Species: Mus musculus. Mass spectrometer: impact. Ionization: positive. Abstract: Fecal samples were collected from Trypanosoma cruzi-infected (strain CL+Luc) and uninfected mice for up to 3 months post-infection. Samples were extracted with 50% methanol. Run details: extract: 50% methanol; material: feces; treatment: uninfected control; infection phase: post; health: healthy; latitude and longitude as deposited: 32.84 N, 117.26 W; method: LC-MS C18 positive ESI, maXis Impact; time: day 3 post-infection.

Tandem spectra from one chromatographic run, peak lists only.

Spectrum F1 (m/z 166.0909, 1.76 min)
84.966(100%)  96.998(5%)  103.059(18%)  106.969(7%)  115.975(12%)  120.086(20%)  124.979(10%)  133.985(30%)  142.990(17%)  156.979(5%)

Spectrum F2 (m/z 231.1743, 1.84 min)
70.068(8%)  72.087(100%)  84.087(7%)  86.103(40%)  116.076(15%)  120.085(7%)  132.107(12%)  137.001(5%)  138.969(7%)  158.074(7%)
158.932(9%)  168.016(6%)  173.938(5%)  198.934(8%)  200.950(6%)

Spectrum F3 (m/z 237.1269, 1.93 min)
120.085(60%)  121.072(6%)  130.091(9%)  132.086(6%)  143.007(7%)  166.091(7%)  167.920(8%)  168.929(6%)  180.930(6%)  183.915(14%)
185.930(7%)  198.933(23%)  199.935(6%)  201.928(8%)  203.941(10%)  216.944(29%)  218.941(6%)  234.954(100%)

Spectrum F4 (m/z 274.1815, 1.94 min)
70.070(3%)  72.088(6%)  84.088(4%)  129.108(9%)  134.949(3%)  136.082(5%)  174.908(3%)  198.935(21%)  216.945(39%)  234.955(100%)
235.954(6%)  252.966(21%)  257.969(3%)

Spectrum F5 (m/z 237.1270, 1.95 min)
98.982(6%)  103.061(6%)  120.086(43%)  166.093(8%)  167.920(7%)  168.931(8%)  169.938(15%)  177.918(6%)  179.931(6%)  180.922(6%)
183.916(13%)  185.934(8%)  186.938(6%)  198.934(27%)  201.927(8%)  203.939(9%)  216.945(21%)  234.954(100%)

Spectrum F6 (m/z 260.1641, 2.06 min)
84.050(20%)  86.102(58%)  130.054(9%)  132.106(35%)  136.084(7%)  143.123(30%)  189.130(15%)  194.912(16%)  198.933(33%)  212.923(18%)
216.944(42%)  230.936(15%)  234.954(100%)  235.959(7%)  236.950(16%)  244.941(18%)  248.942(17%)  252.961(19%)

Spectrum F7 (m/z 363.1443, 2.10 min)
86.043(10%)  110.076(5%)  113.071(5%)  120.085(5%)  132.107(5%)  144.088(8%)  149.022(5%)  150.061(10%)  184.111(5%)  205.099(9%)
215.142(4%)  232.115(5%)  260.106(47%)  261.110(7%)  278.117(50%)  304.096(100%)  305.099(21%)  337.204(9%)

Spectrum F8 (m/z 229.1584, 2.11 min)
69.077(6%)  70.072(25%)  72.088(4%)  86.102(78%)  116.075(100%)  117.077(4%)  138.971(5%)  156.978(8%)  174.989(6%)  194.915(5%)
200.950(6%)  209.957(4%)

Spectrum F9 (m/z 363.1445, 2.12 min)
70.073(5%)  86.040(12%)  110.075(8%)  111.057(5%)  113.074(5%)  120.088(7%)  132.106(5%)  140.076(5%)  141.071(5%)  150.059(5%)
232.116(5%)  260.107(41%)  261.114(7%)  276.104(5%)  278.116(36%)  279.121(9%)  304.096(100%)  305.097(17%)

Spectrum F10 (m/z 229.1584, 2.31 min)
69.075(6%)  70.072(37%)  72.086(7%)  84.088(3%)  86.102(75%)  87.104(2%)  110.076(5%)  116.076(100%)  117.080(3%)  145.936(3%)
157.979(2%)  174.989(3%)  200.947(3%)

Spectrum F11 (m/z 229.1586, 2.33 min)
69.077(5%)  70.071(30%)  72.087(29%)  84.085(4%)  84.965(2%)  86.102(66%)  110.078(3%)  116.076(100%)  117.078(5%)  147.117(2%)
149.067(2%)  173.132(2%)  182.943(3%)

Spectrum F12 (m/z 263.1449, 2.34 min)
84.050(17%)  86.103(32%)  117.061(8%)  130.071(13%)  132.087(30%)  133.088(7%)  137.064(100%)  142.070(14%)  144.084(42%)  145.086(7%)
159.097(65%)  160.099(12%)  170.065(51%)  198.932(12%)  226.930(9%)  234.956(27%)  244.939(15%)  250.147(16%)

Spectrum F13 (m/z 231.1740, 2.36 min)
69.077(3%)  70.071(41%)  71.075(4%)  72.087(80%)  73.091(2%)  84.087(4%)  86.102(69%)  87.105(5%)  110.076(3%)  116.076(100%)
117.078(8%)  130.093(3%)  132.089(2%)  132.107(9%)  168.930(3%)  182.999(3%)  185.075(5%)  216.941(4%)

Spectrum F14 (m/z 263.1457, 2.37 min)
84.051(15%)  86.103(33%)  110.077(11%)  118.069(8%)  132.086(20%)  137.064(100%)  142.071(19%)  143.075(8%)  144.087(22%)  159.097(32%)
170.063(51%)  171.070(9%)  179.072(8%)  188.075(15%)  216.945(10%)  234.957(15%)  244.941(17%)  250.148(11%)

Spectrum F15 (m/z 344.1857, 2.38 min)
70.071(9%)  84.087(8%)  86.101(18%)  91.059(12%)  110.075(24%)  116.075(30%)  119.054(10%)  130.090(11%)  136.080(100%)  137.083(10%)
147.118(12%)  156.085(7%)  159.098(6%)  183.118(8%)  196.067(9%)  231.102(20%)  244.170(7%)  285.102(9%)

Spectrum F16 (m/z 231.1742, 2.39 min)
69.076(6%)  70.071(40%)  72.087(93%)  73.090(5%)  84.088(6%)  86.102(78%)  87.105(4%)  98.065(2%)  113.111(2%)  116.076(100%)
117.079(9%)  130.090(4%)  132.107(12%)  142.129(2%)  147.117(2%)  158.935(3%)  174.986(2%)  198.930(2%)

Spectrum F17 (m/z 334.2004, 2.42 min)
74.066(18%)  84.050(18%)  86.102(23%)  102.060(45%)  110.078(13%)  112.081(23%)  130.091(100%)  132.087(9%)  132.107(39%)  136.081(13%)
155.086(19%)  157.102(15%)  173.098(32%)  175.112(25%)  187.148(11%)  197.133(13%)  232.112(14%)  233.153(19%)

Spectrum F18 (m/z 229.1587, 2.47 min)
69.075(1%)  70.072(26%)  71.076(1%)  72.087(17%)  84.087(2%)  86.102(38%)  87.106(2%)  103.059(2%)  110.080(1%)  116.076(100%)
117.079(3%)  130.090(1%)  149.065(2%)  163.080(1%)

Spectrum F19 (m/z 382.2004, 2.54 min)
72.088(11%)  74.064(8%)  84.050(14%)  84.087(7%)  86.102(7%)  116.074(7%)  120.086(11%)  128.113(21%)  129.107(7%)  136.081(27%)
165.061(8%)  173.132(100%)  174.137(12%)  182.088(9%)  192.109(9%)  200.074(13%)  215.144(13%)  237.127(12%)

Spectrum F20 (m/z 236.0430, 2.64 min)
116.054(7%)  133.055(4%)  134.066(13%)  144.049(23%)  146.064(6%)  148.044(8%)  162.059(100%)  163.063(9%)  174.028(5%)  192.038(10%)
200.007(4%)  202.021(9%)  210.046(10%)  217.994(4%)  218.015(4%)  220.033(16%)  228.058(6%)  233.989(7%)

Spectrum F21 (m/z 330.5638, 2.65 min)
134.065(4%)  144.049(5%)  162.059(100%)  163.063(9%)  174.027(4%)  190.054(5%)  192.038(6%)  202.021(11%)  208.064(4%)  210.047(7%)
220.032(11%)  236.027(4%)  238.042(11%)  246.011(12%)  254.037(4%)  256.053(8%)  264.021(23%)  282.032(29%)

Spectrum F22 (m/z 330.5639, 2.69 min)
134.065(4%)  144.049(6%)  162.060(100%)  163.063(9%)  190.054(6%)  192.038(6%)  202.022(12%)  208.065(4%)  210.048(7%)  220.032(12%)
228.058(4%)  236.028(4%)  238.042(10%)  246.011(12%)  254.036(4%)  256.052(7%)  264.022(24%)  282.032(30%)

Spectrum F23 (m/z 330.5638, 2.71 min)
134.065(4%)  144.049(6%)  162.060(100%)  163.063(9%)  174.027(4%)  190.054(5%)  192.037(6%)  202.021(13%)  208.064(4%)  210.048(7%)
220.032(11%)  236.028(4%)  238.043(12%)  246.011(12%)  254.037(5%)  256.052(7%)  264.021(21%)  282.032(27%)

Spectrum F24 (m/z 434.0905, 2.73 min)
110.076(2%)  162.059(65%)  163.064(7%)  190.054(10%)  202.022(4%)  203.107(2%)  208.064(14%)  220.031(3%)  230.046(100%)  231.050(6%)
238.044(2%)  246.012(10%)  256.053(2%)  264.021(19%)  265.025(3%)  282.032(30%)  283.036(3%)  300.040(3%)

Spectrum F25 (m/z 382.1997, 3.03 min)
70.071(7%)  86.103(18%)  110.076(100%)  111.080(5%)  120.087(5%)  129.105(8%)  136.081(15%)  138.073(6%)  146.065(25%)  156.082(5%)
165.054(5%)  173.133(38%)  178.138(46%)  182.085(8%)  192.070(14%)  223.159(61%)  251.153(11%)  382.205(7%)

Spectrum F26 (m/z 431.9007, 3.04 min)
86.102(100%)  131.086(41%)  134.066(63%)  136.081(49%)  151.089(39%)  177.108(71%)  180.069(43%)  187.113(69%)  195.080(53%)  201.126(50%)
221.094(90%)  239.105(41%)  257.116(53%)  267.102(58%)  285.111(39%)  289.143(95%)  342.168(75%)  374.194(50%)

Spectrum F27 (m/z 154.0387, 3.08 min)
102.052(12%)  104.055(16%)  113.968(4%)  117.062(4%)  128.054(76%)  129.062(100%)  130.044(4%)  130.069(21%)  132.049(31%)  133.058(5%)
144.048(9%)  146.064(31%)

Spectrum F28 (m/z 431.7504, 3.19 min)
86.102(100%)  102.060(23%)  110.077(33%)  120.086(54%)  129.106(30%)  130.091(24%)  132.106(21%)  136.080(24%)  143.122(54%)  147.118(31%)
159.095(37%)  171.117(30%)  187.149(43%)  197.131(28%)  201.125(20%)  215.144(29%)  221.133(52%)  242.153(32%)

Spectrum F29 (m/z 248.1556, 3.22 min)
84.086(16%)  91.060(11%)  107.055(20%)  112.117(21%)  113.076(10%)  119.054(5%)  120.062(8%)  129.144(5%)  131.055(11%)  155.123(66%)
179.090(6%)  181.070(6%)  182.076(9%)  197.099(7%)  207.085(6%)  210.072(13%)  225.095(100%)  226.097(15%)

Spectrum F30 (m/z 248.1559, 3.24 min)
84.087(18%)  91.060(11%)  103.059(8%)  107.054(14%)  112.117(25%)  113.076(18%)  119.054(8%)  120.062(10%)  131.055(13%)  155.123(66%)
156.125(7%)  179.090(8%)  182.077(9%)  197.100(7%)  207.085(6%)  210.071(16%)  225.095(100%)  226.097(15%)

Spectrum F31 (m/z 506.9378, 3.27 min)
86.101(37%)  120.087(26%)  124.044(27%)  127.093(28%)  134.064(26%)  136.079(57%)  177.107(40%)  180.069(29%)  195.081(52%)  221.096(49%)
245.152(33%)  257.117(29%)  267.101(42%)  279.138(45%)  289.142(100%)  342.169(68%)  374.196(51%)  392.208(27%)

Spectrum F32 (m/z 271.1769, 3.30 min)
84.087(18%)  107.054(100%)  110.077(7%)  112.118(38%)  113.076(10%)  121.069(7%)  129.145(7%)  135.049(14%)  148.057(10%)  149.065(8%)
150.072(54%)  155.123(51%)  163.079(18%)  165.095(27%)  191.075(45%)  205.021(7%)  206.121(11%)  229.206(6%)

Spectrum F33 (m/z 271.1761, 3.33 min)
84.087(34%)  103.061(12%)  107.054(100%)  110.077(18%)  112.118(40%)  120.085(16%)  121.071(10%)  130.073(10%)  132.087(11%)  135.050(17%)
150.072(48%)  155.122(58%)  159.097(12%)  163.080(27%)  165.097(26%)  191.074(58%)  206.121(13%)  211.039(9%)

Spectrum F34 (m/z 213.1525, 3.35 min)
79.060(21%)  81.077(4%)  83.056(5%)  84.965(10%)  91.060(8%)  93.075(33%)  97.069(3%)  105.050(7%)  105.075(6%)  107.090(20%)
111.085(4%)  133.105(17%)  135.122(100%)  136.124(13%)  139.079(5%)  149.139(7%)  151.117(4%)  177.134(4%)

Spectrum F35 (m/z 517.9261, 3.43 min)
86.102(26%)  130.070(41%)  132.085(20%)  134.064(20%)  136.081(26%)  159.096(100%)  177.107(29%)  179.085(19%)  180.071(22%)  195.080(52%)
221.095(40%)  257.117(39%)  267.101(24%)  289.143(82%)  317.139(27%)  342.170(50%)  374.195(59%)  392.205(38%)

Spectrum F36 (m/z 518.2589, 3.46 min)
86.102(34%)  120.085(25%)  130.069(41%)  132.086(23%)  136.080(27%)  159.096(100%)  162.061(21%)  173.133(20%)  177.106(26%)  195.080(32%)
201.127(36%)  221.096(33%)  257.117(31%)  267.100(22%)  289.142(70%)  299.127(19%)  342.170(30%)  374.195(38%)

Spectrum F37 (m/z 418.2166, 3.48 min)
86.102(10%)  130.070(31%)  132.085(36%)  132.106(8%)  134.064(9%)  136.080(7%)  143.122(11%)  151.093(8%)  159.096(100%)  160.099(15%)
170.065(45%)  177.107(13%)  180.070(7%)  189.127(7%)  195.080(13%)  221.094(15%)  257.115(10%)  289.142(12%)

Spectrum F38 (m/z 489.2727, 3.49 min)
72.087(38%)  86.102(86%)  104.059(49%)  118.091(83%)  129.108(37%)  130.090(36%)  136.080(33%)  143.123(40%)  147.118(38%)  159.082(34%)
173.133(53%)  183.116(28%)  201.126(45%)  229.158(48%)  231.173(100%)  259.168(41%)  260.199(48%)  348.127(40%)

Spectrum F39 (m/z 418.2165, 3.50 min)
86.103(27%)  120.084(12%)  130.069(30%)  132.086(37%)  132.107(10%)  136.080(12%)  142.069(8%)  143.125(8%)  159.096(100%)  160.100(12%)
170.064(49%)  177.106(13%)  180.070(8%)  187.148(18%)  195.080(10%)  221.097(17%)  257.115(8%)  289.144(15%)

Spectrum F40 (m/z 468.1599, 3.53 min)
86.103(5%)  107.055(3%)  110.077(4%)  120.086(5%)  136.080(4%)  137.065(3%)  147.049(5%)  159.096(3%)  206.121(22%)  236.132(12%)
250.147(4%)  277.194(3%)  294.222(3%)  307.203(4%)  324.230(4%)  352.077(3%)  455.258(10%)  468.159(100%)

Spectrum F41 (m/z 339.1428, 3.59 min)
86.102(21%)  110.077(17%)  116.076(31%)  120.085(100%)  121.088(21%)  143.122(18%)  154.023(18%)  172.032(26%)  190.044(21%)  192.087(18%)
208.054(24%)  228.104(29%)  244.101(22%)  245.109(46%)  251.109(25%)  254.113(21%)  257.108(21%)  319.099(18%)

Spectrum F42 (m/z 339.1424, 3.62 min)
70.072(27%)  86.101(48%)  116.076(57%)  120.086(100%)  121.089(25%)  143.122(49%)  154.022(25%)  172.033(60%)  190.043(23%)  228.105(32%)
244.101(25%)  245.109(77%)  251.108(41%)  253.102(27%)  254.114(70%)  257.109(26%)  319.098(28%)  329.086(24%)

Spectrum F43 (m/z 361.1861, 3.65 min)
86.103(17%)  87.106(3%)  105.076(3%)  107.088(3%)  110.076(10%)  120.084(7%)  130.071(4%)  130.091(3%)  133.107(3%)  136.077(3%)
147.119(6%)  149.064(3%)  159.095(3%)  199.182(4%)  201.127(4%)  289.165(100%)  290.169(13%)  361.186(67%)

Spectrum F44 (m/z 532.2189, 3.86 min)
86.102(5%)  110.078(6%)  116.076(6%)  120.086(10%)  130.091(5%)  132.070(6%)  136.082(2%)  159.097(3%)  173.133(3%)  225.164(4%)
243.174(6%)  245.155(8%)  257.144(3%)  263.142(6%)  273.147(3%)  302.154(3%)  530.200(6%)  532.218(100%)

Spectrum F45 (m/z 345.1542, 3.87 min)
86.101(6%)  107.054(6%)  110.078(13%)  119.090(7%)  120.085(7%)  123.051(8%)  144.088(7%)  147.122(8%)  159.095(6%)  239.071(7%)
273.134(100%)  274.139(7%)  283.102(9%)  287.146(8%)  299.109(7%)  309.094(7%)  327.102(9%)  345.155(83%)

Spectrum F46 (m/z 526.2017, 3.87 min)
84.087(2%)  86.102(5%)  110.076(3%)  120.086(8%)  130.071(2%)  136.080(4%)  159.095(5%)  199.183(3%)  200.145(2%)  205.102(2%)
218.106(14%)  302.151(4%)  331.191(3%)  468.161(2%)  523.271(2%)  524.189(3%)  524.297(2%)  526.201(100%)

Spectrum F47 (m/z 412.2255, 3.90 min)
86.102(20%)  104.058(10%)  107.054(12%)  110.077(12%)  120.086(100%)  132.085(11%)  137.064(17%)  143.124(15%)  159.097(13%)  170.064(10%)
172.121(18%)  217.139(12%)  220.135(23%)  237.162(15%)  250.146(24%)  267.174(15%)  395.287(10%)  410.231(11%)

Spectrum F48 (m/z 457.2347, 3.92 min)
70.071(13%)  86.103(16%)  107.054(19%)  120.085(7%)  126.096(35%)  143.123(21%)  144.106(29%)  180.106(6%)  199.185(14%)  206.121(100%)
207.123(15%)  229.158(43%)  281.010(9%)  291.173(15%)  292.159(18%)  309.183(58%)  310.188(9%)  336.967(15%)

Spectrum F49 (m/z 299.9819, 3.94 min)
177.016(42%)  178.020(5%)  189.968(42%)  190.970(4%)  193.977(31%)  196.010(4%)  203.031(7%)  207.978(61%)  208.982(5%)  225.988(65%)
226.990(5%)  235.003(100%)  236.006(13%)  237.000(7%)  243.999(55%)  281.008(27%)  283.974(6%)  292.977(5%)

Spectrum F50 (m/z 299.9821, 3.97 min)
177.016(45%)  178.019(5%)  189.968(46%)  190.970(6%)  193.977(29%)  196.011(5%)  203.030(6%)  207.978(65%)  208.980(7%)  225.988(73%)
226.993(6%)  235.003(100%)  236.007(18%)  237.000(8%)  243.999(43%)  245.002(4%)  281.009(25%)  292.973(4%)

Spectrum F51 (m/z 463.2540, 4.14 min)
86.103(4%)  104.058(6%)  107.091(6%)  110.076(18%)  120.086(19%)  133.035(7%)  147.121(8%)  150.064(11%)  156.082(26%)  185.135(6%)
188.074(7%)  233.165(6%)  285.162(6%)  344.176(26%)  391.233(79%)  392.236(18%)  461.256(9%)  463.253(100%)

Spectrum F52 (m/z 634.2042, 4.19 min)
500.217(2%)  518.227(4%)  519.236(1%)  520.233(1%)  520.267(2%)  522.248(2%)  534.221(12%)  535.225(3%)  536.237(100%)  537.240(33%)
538.237(9%)  539.240(2%)  540.236(2%)  552.232(2%)  554.246(5%)  555.250(2%)

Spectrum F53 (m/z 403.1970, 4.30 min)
91.061(2%)  120.087(5%)  131.086(3%)  135.122(3%)  137.101(2%)  159.122(2%)  241.106(2%)  273.170(11%)  274.172(3%)  331.119(3%)
331.176(100%)  332.177(16%)  333.175(3%)  345.189(10%)  346.189(3%)  348.297(3%)  385.163(2%)  403.197(92%)

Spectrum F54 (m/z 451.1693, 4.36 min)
110.076(28%)  120.086(7%)  145.105(6%)  156.081(26%)  288.201(9%)  324.149(12%)  327.056(7%)  351.184(6%)  369.068(100%)  370.071(24%)
371.274(7%)  376.204(17%)  387.078(74%)  388.086(11%)  389.288(9%)  435.289(16%)  448.225(12%)  449.266(7%)

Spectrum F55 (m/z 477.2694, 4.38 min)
110.075(2%)  120.086(2%)  126.025(3%)  147.122(2%)  156.080(2%)  229.081(2%)  325.151(2%)  333.177(4%)  347.212(3%)  351.187(9%)
352.193(6%)  369.068(2%)  369.195(7%)  405.248(74%)  406.251(17%)  407.252(3%)  433.158(4%)  477.269(100%)

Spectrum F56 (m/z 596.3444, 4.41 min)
271.148(1%)  285.163(2%)  337.255(2%)  343.168(47%)  344.175(100%)  345.178(34%)  346.181(5%)  462.269(4%)  463.273(1%)  468.250(19%)
469.256(19%)  470.265(15%)  471.269(3%)  593.333(32%)  594.337(17%)  596.351(3%)

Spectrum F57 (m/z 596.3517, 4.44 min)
126.027(1%)  227.147(1%)  285.163(2%)  337.256(5%)  338.260(2%)  343.168(47%)  344.175(100%)  345.179(39%)  346.182(6%)  462.269(10%)
463.273(4%)  468.251(19%)  469.257(19%)  470.266(26%)  471.269(6%)  593.333(31%)  594.337(17%)  596.352(6%)

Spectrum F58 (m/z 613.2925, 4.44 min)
148.008(40%)  337.256(35%)  343.169(52%)  365.150(77%)  366.154(27%)  395.257(19%)  462.268(100%)  463.271(28%)  484.251(46%)  490.233(34%)
491.238(19%)  502.262(35%)  520.271(40%)  536.238(98%)  537.241(29%)  591.320(29%)  593.336(22%)  613.302(71%)

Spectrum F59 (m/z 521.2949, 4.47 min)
86.102(5%)  95.054(3%)  120.087(4%)  148.009(3%)  159.120(4%)  255.171(4%)  263.150(3%)  351.186(3%)  443.197(4%)  449.275(49%)
450.279(16%)  451.498(3%)  500.218(4%)  503.259(3%)  518.228(5%)  518.294(3%)  519.322(8%)  521.295(100%)

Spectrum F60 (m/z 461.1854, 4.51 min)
120.086(7%)  136.069(9%)  137.064(20%)  159.121(7%)  228.053(7%)  250.150(8%)  323.094(9%)  364.144(23%)  372.153(14%)  372.651(24%)
373.148(11%)  384.159(9%)  384.659(8%)  393.158(12%)  458.234(7%)  459.242(9%)  459.284(12%)  461.186(100%)

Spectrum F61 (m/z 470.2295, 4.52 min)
110.077(7%)  137.065(3%)  147.120(3%)  156.081(13%)  162.097(3%)  259.112(3%)  261.129(3%)  327.131(3%)  345.146(100%)  346.151(23%)
347.151(3%)  349.169(6%)  351.188(4%)  367.180(6%)  369.197(3%)  449.147(3%)  467.292(3%)  468.309(11%)

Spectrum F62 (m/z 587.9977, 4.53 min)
120.086(1%)  199.184(1%)  343.168(100%)  344.173(21%)  464.220(3%)  465.226(3%)  466.235(9%)  467.241(7%)  468.249(3%)  469.256(1%)
585.242(2%)

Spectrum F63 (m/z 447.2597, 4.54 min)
95.091(4%)  110.076(8%)  124.080(8%)  134.032(5%)  136.065(4%)  140.112(9%)  145.106(3%)  156.081(5%)  159.122(4%)  253.198(4%)
279.237(4%)  333.181(4%)  351.186(5%)  369.197(3%)  375.238(87%)  376.243(22%)  445.258(6%)  447.258(100%)

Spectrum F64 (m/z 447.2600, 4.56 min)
110.077(6%)  124.080(6%)  134.032(3%)  136.069(3%)  140.113(6%)  145.106(2%)  147.123(3%)  156.081(3%)  159.122(3%)  253.195(4%)
317.198(2%)  333.177(3%)  351.188(4%)  375.238(100%)  376.242(19%)  377.245(3%)  445.263(5%)  447.260(87%)

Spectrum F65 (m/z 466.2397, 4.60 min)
86.103(18%)  110.076(13%)  112.082(11%)  124.118(10%)  126.131(11%)  147.122(8%)  156.083(14%)  160.084(19%)  169.139(20%)  181.138(44%)
209.135(12%)  225.164(100%)  226.167(21%)  253.160(12%)  273.169(17%)  279.175(18%)  345.147(35%)  464.298(9%)

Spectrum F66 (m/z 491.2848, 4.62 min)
86.103(5%)  116.076(3%)  120.085(5%)  209.137(3%)  229.077(3%)  233.168(6%)  247.089(2%)  261.165(2%)  333.177(4%)  349.172(2%)
351.185(10%)  369.198(8%)  387.205(3%)  419.263(87%)  420.268(17%)  421.268(3%)  489.314(7%)  491.285(100%)

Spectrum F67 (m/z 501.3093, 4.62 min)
98.102(29%)  116.077(30%)  126.027(20%)  132.085(13%)  134.101(12%)  156.081(11%)  208.069(15%)  217.172(50%)  229.156(13%)  245.169(100%)
246.175(19%)  273.163(38%)  319.247(12%)  337.256(23%)  462.270(18%)  463.271(14%)  498.317(17%)  499.321(10%)

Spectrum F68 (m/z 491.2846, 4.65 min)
120.086(4%)  145.108(3%)  180.106(4%)  204.070(4%)  233.168(7%)  261.165(2%)  333.174(3%)  349.168(3%)  351.187(8%)  367.131(10%)
368.137(5%)  369.145(3%)  369.197(5%)  419.264(71%)  420.267(15%)  421.266(2%)  489.317(4%)  491.284(100%)

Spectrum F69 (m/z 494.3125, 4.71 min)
136.081(20%)  157.070(17%)  245.158(67%)  258.190(58%)  259.193(16%)  277.217(19%)  287.168(100%)  288.173(22%)  304.196(35%)  312.199(65%)
313.194(29%)  330.210(31%)  349.173(23%)  376.215(17%)  412.289(23%)  419.264(32%)  430.301(16%)  491.285(38%)

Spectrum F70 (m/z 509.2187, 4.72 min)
109.106(3%)  145.107(4%)  165.095(4%)  180.107(4%)  184.077(33%)  369.204(3%)  411.254(100%)  412.256(30%)  413.262(5%)  429.262(26%)
430.266(8%)  431.247(4%)  434.242(3%)  466.200(4%)  492.311(3%)  506.271(5%)  507.297(5%)  507.327(7%)

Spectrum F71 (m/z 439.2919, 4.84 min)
85.034(27%)  93.075(8%)  103.080(26%)  121.106(10%)  123.048(54%)  131.075(100%)  132.078(13%)  135.122(8%)  137.065(39%)  145.036(12%)
163.079(11%)  249.189(10%)  277.184(31%)  278.181(8%)  308.072(17%)  351.093(12%)  379.217(14%)  382.321(8%)

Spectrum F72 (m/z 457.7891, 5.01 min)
147.122(10%)  149.100(8%)  159.122(20%)  161.137(9%)  185.137(8%)  355.266(32%)  389.253(100%)  395.251(9%)  409.183(9%)  413.248(13%)
427.192(9%)  429.234(11%)  431.267(25%)  432.264(11%)  445.207(9%)  447.245(18%)  448.249(10%)  456.253(8%)

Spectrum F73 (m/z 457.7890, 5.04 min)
121.106(8%)  133.106(8%)  147.119(8%)  159.123(21%)  211.154(8%)  355.266(40%)  387.238(8%)  389.252(100%)  390.254(8%)  393.265(8%)
413.251(9%)  429.230(14%)  431.267(12%)  445.208(12%)  447.238(14%)  449.277(8%)  455.213(12%)  456.252(8%)

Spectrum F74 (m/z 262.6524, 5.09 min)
105.075(19%)  107.091(19%)  131.092(19%)  145.106(21%)  157.022(21%)  164.088(23%)  173.096(26%)  186.102(19%)  196.103(19%)  199.068(22%)
205.111(31%)  206.117(20%)  214.115(81%)  215.124(30%)  217.078(19%)  223.121(100%)  232.126(73%)  241.129(20%)
